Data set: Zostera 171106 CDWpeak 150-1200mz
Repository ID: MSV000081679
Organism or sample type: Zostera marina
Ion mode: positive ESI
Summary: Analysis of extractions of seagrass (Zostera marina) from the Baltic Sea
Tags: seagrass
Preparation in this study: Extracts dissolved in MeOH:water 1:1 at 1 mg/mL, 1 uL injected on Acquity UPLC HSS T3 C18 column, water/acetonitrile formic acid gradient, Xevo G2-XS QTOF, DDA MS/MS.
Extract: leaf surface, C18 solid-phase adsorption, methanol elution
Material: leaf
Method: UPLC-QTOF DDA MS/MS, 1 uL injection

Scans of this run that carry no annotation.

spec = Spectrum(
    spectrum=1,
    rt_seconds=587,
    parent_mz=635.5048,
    m_z=[249.0703,265.2779,295.1166,310.3177,317.0478,379.1438,382.1613,440.3569,461.3147,467.1805,481.5142,491.3183,491.3425,496.3462,571.3567,593.3464,620.5715,620.6578],
    intensity=[39,36,36,36,40,34,33,37,33,34,31,31,31,48,36,36,74,100]
)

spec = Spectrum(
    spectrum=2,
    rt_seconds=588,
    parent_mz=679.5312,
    m_z=[240.0580,250.2519,264.2616,276.0866,309.2884,315.1587,340.1736,355.2031,364.1700,409.3228,423.1961,450.2934,453.3093,525.2046,541.4503,551.3256,642.6039,664.6738],
    intensity=[32,33,32,37,37,35,57,100,35,40,35,35,37,43,55,37,40,35]
)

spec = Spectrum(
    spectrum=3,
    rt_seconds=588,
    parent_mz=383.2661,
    m_z=[175.1081,181.0504,219.1002,275.1581,284.2979,324.3370,338.3416,353.2639,383.2632],
    intensity=[43,63,55,39,49,86,43,100,98]
)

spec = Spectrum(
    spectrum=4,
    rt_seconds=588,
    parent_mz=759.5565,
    m_z=[209.1211,236.9556,239.2227,253.0645,265.1386,415.4380,419.2697,468.4026,489.3370,503.3870,506.3934,519.4034,521.3887,551.3311,601.5047,601.5511,603.3106,664.9930],
    intensity=[100,32,29,31,43,26,26,28,74,43,31,31,54,26,56,45,28,38]
)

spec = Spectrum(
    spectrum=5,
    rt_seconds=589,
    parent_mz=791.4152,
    m_z=[305.2073,489.1995,489.2475,490.2474,543.2965,544.2993,544.3214,545.3098,629.4402,704.5475],
    intensity=[5,2,100,20,39,6,2,2,3,2]
)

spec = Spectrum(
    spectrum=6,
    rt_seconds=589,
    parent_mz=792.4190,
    m_z=[185.0417,227.1485,295.1193,327.1926,339.0538,489.2485,489.3004,490.2505,490.2929,491.2608,543.2567,543.2968,544.2875,544.3047,545.3040,635.3833,646.4002,679.2581],
    intensity=[2,3,2,2,3,100,3,33,3,3,2,35,5,7,2,2,3,2]
)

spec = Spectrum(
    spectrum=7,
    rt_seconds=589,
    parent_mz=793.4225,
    m_z=[268.2727,294.1941,306.2076,468.9157,476.8141,489.2379,489.2587,490.2469,490.2827,490.3104,543.2669,543.2950,543.3207,544.3145,596.8379,621.2933,647.5971,683.3311],
    intensity=[14,25,19,12,11,46,97,100,17,14,11,22,17,73,14,15,11,11]
)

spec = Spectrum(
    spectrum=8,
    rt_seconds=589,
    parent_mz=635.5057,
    m_z=[233.1001,249.1210,358.2308,476.3548,604.4876],
    intensity=[45,100,52,45,47]
)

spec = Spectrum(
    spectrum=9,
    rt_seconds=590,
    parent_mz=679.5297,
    m_z=[217.1984,224.2043,249.1504,293.1316,293.1418,354.2585,387.3712,406.0630,432.3561,437.3706,472.1369,472.3597,491.9035,504.9208,505.3550,563.3739,643.6014,679.5208],
    intensity=[44,38,49,43,39,39,38,41,43,48,64,46,51,69,66,38,100,95]
)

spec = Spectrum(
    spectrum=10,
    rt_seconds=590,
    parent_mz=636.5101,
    m_z=[231.0880,235.1409,250.1757,255.2355,283.2541,283.2691,311.2950,352.3961,380.1729,387.1337,439.3269,465.3025,480.3517,491.3037,499.5462,576.3199,593.4283,634.9980],
    intensity=[10,16,17,13,40,100,17,11,9,10,14,10,21,16,10,17,10,11]
)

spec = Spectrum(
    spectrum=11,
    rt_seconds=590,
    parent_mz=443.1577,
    m_z=[233.0366,251.2023,273.1531,284.2594,293.1248,308.6710,311.1446,325.2163,341.0254,349.8401,351.7609,364.2426,383.2653,395.1585,403.2797,406.2448,408.2624,434.6941],
    intensity=[25,24,25,24,28,31,24,32,47,27,28,29,24,100,29,32,24,47]
)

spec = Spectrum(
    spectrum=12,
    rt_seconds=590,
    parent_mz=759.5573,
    m_z=[163.0750,181.0795,313.1842,413.2361,461.3304,475.3472,489.3698,489.3874,490.3556,495.3264,503.3819,504.3740,506.4565,520.4158,559.4505,589.3801,601.4993,620.6939],
    intensity=[78,45,47,84,49,78,71,47,67,45,75,84,47,60,100,47,55,58]
)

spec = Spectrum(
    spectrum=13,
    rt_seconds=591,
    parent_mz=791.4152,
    m_z=[297.2868,463.3038,489.2441,489.2631,490.2620,491.2279,496.4430,515.8801,531.4467,543.2733,543.3064,561.9446,600.4263,616.4727,617.5706,664.4789,719.5308,774.6215],
    intensity=[29,27,100,59,72,29,28,24,31,65,34,28,27,41,31,27,34,41]
)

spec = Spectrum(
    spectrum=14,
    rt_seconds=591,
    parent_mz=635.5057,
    m_z=[179.0799,211.0955,311.3070,328.3142,352.9948,377.3014,380.1754,435.2836,468.4347,491.3442,602.6056,605.4008],
    intensity=[71,100,86,74,64,67,64,76,67,69,62,74]
)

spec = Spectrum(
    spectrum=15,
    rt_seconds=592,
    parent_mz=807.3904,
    m_z=[233.1091,283.2740,292.2860,319.1897,369.0849,460.3147,479.3446,519.3027,521.3792,561.4708,638.4843,735.6258,750.5152,763.6204,779.5549],
    intensity=[83,60,90,73,70,80,63,60,67,70,60,67,73,60,100]
)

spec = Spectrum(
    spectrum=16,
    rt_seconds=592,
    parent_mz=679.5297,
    m_z=[165.1630,170.0424,252.2203,283.2591,293.3020,342.9275,367.2925,452.2437,495.1977,530.9293,537.2998,537.3254,574.4758,637.3257,642.5835,644.6016,646.4823,664.2012],
    intensity=[45,35,32,32,45,32,52,44,32,33,39,35,39,32,100,41,44,36]
)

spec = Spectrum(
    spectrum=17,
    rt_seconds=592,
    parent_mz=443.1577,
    m_z=[165.0905,280.1991,302.0017,324.2504,339.2455,401.2579,403.2557],
    intensity=[55,58,100,64,58,73,85]
)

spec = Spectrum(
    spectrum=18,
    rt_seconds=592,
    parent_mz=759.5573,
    m_z=[155.1045,313.2835,461.3719,476.3453,481.4058,489.3701,493.5728,503.3443,503.3665,503.3864,512.6258,517.3980,533.3970,565.5046,579.5146,579.5478,581.5409,657.4227],
    intensity=[16,20,20,37,26,18,22,38,100,70,18,23,21,15,19,30,17,35]
)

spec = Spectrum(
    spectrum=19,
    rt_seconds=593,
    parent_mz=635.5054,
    m_z=[361.1296,399.0812,456.2893,563.4518,635.5055],
    intensity=[100,37,52,33,63]
)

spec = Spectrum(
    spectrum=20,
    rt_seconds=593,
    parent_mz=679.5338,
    m_z=[209.0755,223.1392,229.2231,264.2702,267.1323,281.1174,293.1373,328.2550,391.2966,482.3012,507.3289,521.3688,578.5833,586.7013,600.0615,604.5601,642.5659,666.8702],
    intensity=[31,35,43,46,32,32,32,36,35,67,42,35,32,33,43,49,100,39]
)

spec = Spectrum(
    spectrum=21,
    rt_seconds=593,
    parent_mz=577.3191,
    m_z=[169.0506,236.2425,265.1422,295.3117,321.1403,408.2549,425.3273,433.2678,444.3579,447.2908,447.3091,448.3187,449.3248,461.3302,499.0847,535.3235,559.4296,563.5647],
    intensity=[14,16,26,18,61,14,30,16,20,32,100,49,24,32,15,14,20,15]
)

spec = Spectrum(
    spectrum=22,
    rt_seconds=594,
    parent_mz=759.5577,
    m_z=[175.1919,195.0963,195.1031,227.1406,274.9693,475.3364,481.3833,481.4010,492.3477,503.3893,505.3926,519.3063,563.2801,569.0538,573.4888,602.5064,633.4425,745.0965],
    intensity=[37,31,35,31,31,50,51,57,31,35,56,33,50,32,77,46,100,56]
)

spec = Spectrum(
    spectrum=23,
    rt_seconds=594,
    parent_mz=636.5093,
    m_z=[283.2621,305.2677,310.3135,311.3119,374.8392,397.7629,436.2740,478.3515,492.2321,549.3444,599.5634],
    intensity=[100,17,30,16,24,35,18,22,40,19,23]
)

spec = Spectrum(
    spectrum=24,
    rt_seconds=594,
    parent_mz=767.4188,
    m_z=[189.0920,193.0572,277.0886,413.2991,424.0240,447.8877,479.2711,491.2498,491.2636,491.2852,494.2821,505.3916,516.8127,517.2863,518.2871,519.2907,611.6372,656.9930],
    intensity=[17,18,16,26,22,16,21,35,26,19,32,22,19,100,40,28,17,33]
)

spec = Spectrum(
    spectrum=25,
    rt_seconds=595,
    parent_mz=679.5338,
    m_z=[278.2853,297.2742,311.3043,394.2084,398.1094,401.3128,411.6617,451.3801,458.3168,509.2495,521.1204,533.4064,538.3917,577.3801,627.9257,634.4231,642.5942,643.6039],
    intensity=[81,69,62,79,100,79,58,83,81,60,90,58,77,60,69,75,92,85]
)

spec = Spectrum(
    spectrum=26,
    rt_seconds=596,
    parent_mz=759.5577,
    m_z=[165.1619,277.8923,371.1546,371.1718,373.2059,431.2909,467.3687,489.3426,491.3700,503.3646,504.3830,504.4015,517.3987,545.4301,565.5571,579.5573,601.5229,714.5306],
    intensity=[51,51,62,75,68,70,46,50,73,72,69,100,81,53,53,88,75,53]
)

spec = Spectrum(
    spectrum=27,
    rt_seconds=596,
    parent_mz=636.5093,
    m_z=[195.0963,283.2589,283.2757,310.2247,381.1409,381.1566,393.3721,469.2277,592.1163,599.4263],
    intensity=[15,100,51,17,18,15,17,17,21,17]
)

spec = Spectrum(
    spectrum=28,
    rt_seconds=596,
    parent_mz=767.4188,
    m_z=[223.0966,340.9957,354.3302,467.2827,489.2292,489.2498,489.2627,490.2589,491.2815,507.3955,517.2740,518.3262,519.3063,520.2979,631.4060,638.7683,663.3001,692.1401],
    intensity=[17,14,15,21,34,100,46,23,20,28,21,13,24,23,14,15,13,13]
)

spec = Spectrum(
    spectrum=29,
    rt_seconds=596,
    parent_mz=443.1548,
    m_z=[173.1326,187.1550,241.1876,270.2368,276.0988,283.2819,303.1941,312.3033,324.2607,368.2841,375.3289,401.1425,401.2452,406.3126,412.3226,415.2045,420.9003],
    intensity=[50,100,45,45,45,76,48,67,57,67,45,45,45,45,43,55,43]
)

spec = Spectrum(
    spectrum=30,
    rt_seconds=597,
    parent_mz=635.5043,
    m_z=[311.2927,429.7600],
    intensity=[100,48]
)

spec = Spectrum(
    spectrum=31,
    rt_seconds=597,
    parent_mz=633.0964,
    m_z=[200.1114,220.9884,235.0735,264.2710,283.2752,287.1954,294.1033,337.2432,350.2096,355.2519,379.1670,393.2177,413.1598,414.8990,496.2841,606.3996,609.9940,615.5684],
    intensity=[38,34,34,30,30,34,27,46,38,38,100,27,37,44,29,39,33,32]
)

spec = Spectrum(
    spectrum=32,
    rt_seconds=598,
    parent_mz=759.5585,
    m_z=[322.2463,339.1632,346.9116,400.7347,419.1861,438.3427,440.2552,475.3452,476.3621,489.3393,502.9086,503.3515,503.3778,505.3800,565.5321,566.5392,587.2056,649.5665],
    intensity=[62,71,32,34,36,46,40,52,44,100,42,58,93,70,55,44,35,43]
)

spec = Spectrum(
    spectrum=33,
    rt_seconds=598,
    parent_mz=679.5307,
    m_z=[211.1004,235.2024,246.0928,280.2073,297.2699,297.2852,307.1838,383.3286,398.0151,398.4003,468.2791,477.7210,595.8677,618.1006,642.5955,650.2161,664.1877,666.5206],
    intensity=[39,42,44,39,50,72,47,53,55,39,41,48,48,39,100,50,58,69]
)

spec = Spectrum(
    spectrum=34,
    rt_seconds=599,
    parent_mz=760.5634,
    m_z=[209.1201,211.2184,252.1294,277.1745,307.1981,373.1714,381.2513,389.2359,425.7480,481.3847,492.6698,503.3825,531.3813,551.5067,559.4486,579.5497,665.3879,687.4788],
    intensity=[99,77,67,52,70,61,67,55,48,100,52,89,58,66,47,59,73,56]
)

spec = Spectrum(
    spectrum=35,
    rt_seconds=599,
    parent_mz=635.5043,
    m_z=[250.2642,340.3886,402.3827,465.9445,477.3274],
    intensity=[70,74,100,72,78]
)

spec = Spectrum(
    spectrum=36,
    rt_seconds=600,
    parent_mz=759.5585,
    m_z=[151.0754,181.0856,217.0709,225.0555,239.2351,307.2411,321.2449,407.2903,459.2332,481.4028,489.3450,490.3630,503.3625,503.3811,530.3889,558.4935,579.5410,677.0065],
    intensity=[43,50,27,26,27,26,51,38,46,26,53,100,60,47,25,25,76,25]
)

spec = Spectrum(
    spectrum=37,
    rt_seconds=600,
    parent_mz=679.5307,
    m_z=[169.0505,197.0871,240.0644,269.1229,281.1096,288.2094,313.1921,318.9026,368.3919,394.3716,498.4682,521.2690,540.1111,551.2525,558.9715,567.4238,583.2422,621.6056],
    intensity=[95,55,66,55,64,89,64,48,57,70,98,45,68,100,50,66,48,48]
)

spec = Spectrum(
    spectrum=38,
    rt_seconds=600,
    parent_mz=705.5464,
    m_z=[216.1526,240.0390,240.1943,309.2870,434.2607,449.3275,463.3147,478.4574,493.5227,501.6823,532.3784,533.4314,590.5086,593.6453,601.4847,636.4196,668.5253,668.5952],
    intensity=[41,41,41,41,41,46,46,43,48,54,72,52,100,65,43,52,63,89]
)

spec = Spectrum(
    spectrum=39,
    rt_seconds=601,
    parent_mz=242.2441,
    m_z=[189.8743,199.0983,200.2391,230.1276],
    intensity=[55,100,57,62]
)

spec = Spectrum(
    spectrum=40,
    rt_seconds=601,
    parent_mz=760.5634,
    m_z=[181.0832,278.2019,322.2359,365.1886,417.2614,475.3351,475.3497,483.3635,498.4034,503.3802,504.3873,517.3903,531.3929,567.5491,587.4838,602.5213,645.5485,721.5857],
    intensity=[100,36,46,47,32,33,63,37,32,75,34,32,46,38,53,49,40,32]
)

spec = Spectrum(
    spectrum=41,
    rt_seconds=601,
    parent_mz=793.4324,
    m_z=[243.0808,491.2636,492.2687,493.2606,493.2790,517.2820,543.2881,543.3123,544.2986,544.3179],
    intensity=[2,100,25,2,2,4,21,14,10,2]
)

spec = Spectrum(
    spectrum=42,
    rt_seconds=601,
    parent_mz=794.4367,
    m_z=[215.1815,491.2657,492.2619,492.2864,493.2747,543.2623,543.2970,543.3321,544.2757,544.2972,544.3200,545.3243],
    intensity=[2,100,22,8,5,3,32,3,2,12,4,2]
)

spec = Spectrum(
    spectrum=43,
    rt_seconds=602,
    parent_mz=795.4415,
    m_z=[185.0425,308.2328,478.6728,491.2485,491.2749,491.9105,492.2708,493.2746,493.2939,543.2858,543.3028,543.3277,543.9897,544.2900,544.3076,545.2888,545.3110,545.3286],
    intensity=[3,3,3,17,38,10,100,14,4,7,7,4,3,24,25,4,7,4]
)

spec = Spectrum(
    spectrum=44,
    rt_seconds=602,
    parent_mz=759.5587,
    m_z=[237.2158,323.2711,467.3696,475.3359,481.3950,489.3658,493.8478,503.3940,504.3731,506.3441,517.3910,531.4069,552.5134,556.1874,561.4286,575.5725,587.5001,602.5352],
    intensity=[34,44,39,54,64,100,47,96,39,37,50,41,50,44,36,67,46,37]
)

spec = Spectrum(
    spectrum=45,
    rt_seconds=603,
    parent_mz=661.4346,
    m_z=[262.2590,265.1068,281.2473,302.0712,313.2423,331.1658,377.2573,405.2745,419.2676,433.3004,496.4394,502.3266,531.4080,545.5041,573.5068,598.6456,619.4926,650.9078],
    intensity=[33,33,33,49,55,46,43,34,36,100,46,48,36,36,75,79,37,36]
)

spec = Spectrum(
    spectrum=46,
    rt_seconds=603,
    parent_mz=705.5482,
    m_z=[241.1638,252.2302,305.9239,305.9685,447.3396,461.3163,479.3254,495.2677,513.3762,520.8138,551.3277,576.3782,652.9379,667.5698,668.4501,669.5348,669.6098,699.2404],
    intensity=[38,37,35,37,53,37,46,43,37,35,47,40,35,44,59,62,100,38]
)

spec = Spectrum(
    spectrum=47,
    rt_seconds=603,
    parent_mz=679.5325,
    m_z=[217.1183,280.2585,306.3159,309.3068,311.3004,327.2615,349.1655,381.4161,412.0680,461.2192,484.3701,500.1069,535.2961,546.9669,585.4332,593.3793,607.4828,643.6097],
    intensity=[41,36,45,52,72,59,59,36,40,41,36,43,48,41,48,36,36,100]
)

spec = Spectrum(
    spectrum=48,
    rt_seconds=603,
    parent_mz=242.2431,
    m_z=[160.9521,186.2194,201.9805],
    intensity=[90,100,100]
)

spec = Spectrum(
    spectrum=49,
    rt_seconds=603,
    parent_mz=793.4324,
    m_z=[199.0917,309.2786,412.3022,482.4324,489.2656,489.3184,491.2275,491.2593,491.2812,491.3095,492.2638,493.2824,497.3291,543.2995,543.3707,544.2907,545.3162,651.4485],
    intensity=[4,5,4,5,11,6,6,100,56,5,26,5,5,54,4,12,4,3]
)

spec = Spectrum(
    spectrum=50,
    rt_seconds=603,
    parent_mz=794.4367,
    m_z=[186.1329,193.0558,324.1450,479.3263,489.2467,490.2272,490.2828,491.2664,492.2591,493.2684,493.3374,543.2958,544.2899,545.2858,545.3096,632.6065,647.5121,691.1146],
    intensity=[4,4,4,4,11,4,6,100,17,4,4,23,6,4,5,4,4,4]
)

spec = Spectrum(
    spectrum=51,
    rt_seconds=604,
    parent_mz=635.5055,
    m_z=[311.3037],
    intensity=[100]
)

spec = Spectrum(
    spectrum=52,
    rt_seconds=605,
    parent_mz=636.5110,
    m_z=[223.0345,282.3009,283.2586,305.2210,311.2942,330.3039,380.3257,381.1648,500.8402,508.5141,525.0350,527.3307,549.3624,556.6085,592.4695],
    intensity=[22,31,57,23,100,28,53,24,30,23,24,46,35,28,38]
)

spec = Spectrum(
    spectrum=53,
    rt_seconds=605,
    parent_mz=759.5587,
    m_z=[165.1703,182.0951,183.0667,359.2733,377.2933,475.3525,482.4138,483.3921,489.3535,489.4455,503.3714,504.3850,531.4142,545.4494,551.4806,579.5287,581.5395,615.5309],
    intensity=[19,19,28,18,18,26,19,17,51,17,100,52,17,16,16,25,16,22]
)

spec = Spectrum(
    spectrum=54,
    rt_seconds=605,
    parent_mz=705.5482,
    m_z=[163.1152,209.1101,211.0905,293.1689,305.3020,364.8447,386.3058,476.3001,477.3278,491.3355,537.4908,559.4414,575.4322,575.5309,600.5091,619.4204,663.3286,673.4703],
    intensity=[100,54,54,48,48,75,68,54,79,57,66,61,66,50,88,81,75,57]
)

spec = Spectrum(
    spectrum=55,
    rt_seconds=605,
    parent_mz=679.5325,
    m_z=[155.1102,186.1212,195.0963,225.0994,294.2458,295.2552,297.2826,309.2843,310.2928,403.8147,427.0914,487.2517,506.7572,507.2664,531.9028,639.1995,644.4925,679.5258],
    intensity=[36,31,33,36,100,42,38,42,31,47,36,41,34,47,38,38,39,38]
)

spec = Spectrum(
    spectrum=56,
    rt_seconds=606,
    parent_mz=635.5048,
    m_z=[501.3218,635.5051],
    intensity=[63,100]
)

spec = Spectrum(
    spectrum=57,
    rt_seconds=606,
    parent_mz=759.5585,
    m_z=[167.0672,218.9223,371.1740,391.1709,413.9047,439.1596,481.4605,489.3493,489.3670,489.3961,503.3680,503.3903,517.4282,559.4895,579.5528,580.0494,587.4605,721.5861],
    intensity=[24,30,26,21,41,30,28,33,25,21,100,20,23,20,21,41,22,21]
)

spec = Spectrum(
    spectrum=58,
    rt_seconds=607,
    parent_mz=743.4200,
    m_z=[243.0924,311.2953,320.2702,411.3306,440.3343,489.2506,490.2546,491.2687,495.2832,495.3044,495.3224,496.2873,496.3129,586.1656,594.5915,615.5377,625.6119,672.6245],
    intensity=[7,9,8,8,7,100,47,15,22,49,11,12,19,10,7,17,9,22]
)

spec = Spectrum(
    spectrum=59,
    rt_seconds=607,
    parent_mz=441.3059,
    m_z=[153.0587,195.1677,258.3162,283.2688,285.1854,293.2050,309.2759,323.2487,323.2588,368.2907,385.3368,399.2097,399.2309,400.2125,402.2915,402.9523,411.3172,435.4205],
    intensity=[41,32,45,54,45,32,34,36,38,43,32,32,100,63,32,38,36,59]
)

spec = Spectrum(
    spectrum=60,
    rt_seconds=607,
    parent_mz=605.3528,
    m_z=[323.3330,349.1706,351.1343,353.1388,447.3185,449.3313,454.4404,461.3746,466.3569,475.3196,475.3507,475.3966,476.3532,516.0082,532.4598,539.5350,547.2877,564.7963],
    intensity=[24,44,13,17,100,22,13,14,13,15,69,13,32,14,13,14,23,23]
)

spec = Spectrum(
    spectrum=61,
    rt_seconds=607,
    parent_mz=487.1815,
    m_z=[177.0233,215.1793,228.2041,328.7281,407.2839,412.3308,445.3279,447.1172,447.3517,448.3868,449.3430,449.4033,455.3475,457.4122],
    intensity=[48,50,52,43,57,59,48,43,67,43,43,48,59,100]
)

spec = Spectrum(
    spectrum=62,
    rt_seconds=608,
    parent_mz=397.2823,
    m_z=[172.1174,175.0414,189.0087,281.2499,283.2614,297.2514,303.1714,312.2277,320.2221,355.1576,355.1832,362.3722,364.3387,394.3823],
    intensity=[37,47,45,47,82,39,100,37,37,43,39,51,39,57]
)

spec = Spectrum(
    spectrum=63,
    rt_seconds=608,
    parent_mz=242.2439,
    m_z=[159.0855,167.0831,185.2204,186.2200,225.1280],
    intensity=[58,58,61,100,58]
)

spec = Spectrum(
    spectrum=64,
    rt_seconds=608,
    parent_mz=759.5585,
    m_z=[181.0861,223.1263,269.1743,333.2848,395.3440,447.3293,458.3383,476.3466,503.3829,504.3686,504.3962,517.3886,542.3977,552.5020,558.4949,579.5245,586.5073,612.6475],
    intensity=[75,43,43,45,42,78,78,42,100,43,92,88,72,42,43,65,57,47]
)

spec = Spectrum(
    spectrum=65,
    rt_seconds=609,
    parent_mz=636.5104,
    m_z=[255.2283,283.2483,283.2645,311.2787,330.3373,382.4025,465.3404,559.3690,621.6451],
    intensity=[97,48,95,50,57,55,39,55,100]
)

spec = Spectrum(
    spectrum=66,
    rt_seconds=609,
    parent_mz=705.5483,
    m_z=[239.2421,337.2859,358.2397,393.2862,402.2768,431.3489,436.2960,447.3112,500.3730,533.4316,545.4603,559.4471,604.6329,607.3944,668.6361,669.6074,675.5728,701.4096],
    intensity=[100,87,52,54,65,74,50,54,52,57,74,54,52,70,76,57,52,52]
)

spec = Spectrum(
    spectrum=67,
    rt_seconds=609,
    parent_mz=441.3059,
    m_z=[215.7828,243.2231,301.2305,301.2747,304.1605,306.1232,323.2639,325.1298,355.1216,373.1760,399.1812,399.3658,401.8802,432.2281],
    intensity=[40,51,60,60,40,100,91,45,40,40,49,47,40,55]
)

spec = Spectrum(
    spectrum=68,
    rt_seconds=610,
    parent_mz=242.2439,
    m_z=[153.1134,174.9989,186.1832,186.2193,200.1999],
    intensity=[100,85,96,81,77]
)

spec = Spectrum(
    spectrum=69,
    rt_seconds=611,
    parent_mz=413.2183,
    m_z=[150.0355,197.9536,240.9749,267.2178,280.0710,297.2726,301.1346,302.0880,371.1623,371.1811,373.1629,375.1180,375.2890],
    intensity=[7,11,17,7,9,25,8,10,100,17,9,11,8]
)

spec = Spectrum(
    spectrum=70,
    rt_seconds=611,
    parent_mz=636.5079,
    m_z=[265.1091,283.2498,283.2636,311.2893,323.6767,376.3759,483.3766,533.1825,577.3998,598.5361,601.5524,620.6420,623.4985],
    intensity=[24,25,100,26,34,47,22,26,32,29,23,27,52]
)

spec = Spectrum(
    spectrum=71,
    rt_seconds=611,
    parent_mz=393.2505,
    m_z=[150.0330,235.0993,237.1117,281.1665,282.1732,293.2648,311.1220,353.2969,355.1563,365.2463],
    intensity=[25,24,57,100,21,36,30,23,23,43]
)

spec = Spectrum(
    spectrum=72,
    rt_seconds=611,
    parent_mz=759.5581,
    m_z=[195.1087,287.1574,321.2440,335.2682,467.3713,467.3929,475.3309,477.2154,481.3746,490.3731,503.3698,503.3868,504.3723,505.4377,543.5898,580.5407,601.5568,720.2573],
    intensity=[20,17,17,34,24,54,72,27,17,28,55,100,27,17,17,22,21,18]
)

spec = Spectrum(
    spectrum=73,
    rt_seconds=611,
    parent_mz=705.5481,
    m_z=[287.2887,311.2924,321.1782,360.2292,375.2951,381.2351,426.1860,434.7757,471.7264,560.4725,573.3793,589.4550,605.0156,611.8917,621.8232,659.4722,664.3856,668.5385],
    intensity=[58,44,40,42,42,46,46,50,100,40,50,46,56,42,48,63,46,50]
)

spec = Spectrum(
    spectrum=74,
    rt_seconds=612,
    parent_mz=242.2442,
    m_z=[174.0061,201.9745],
    intensity=[100,41]
)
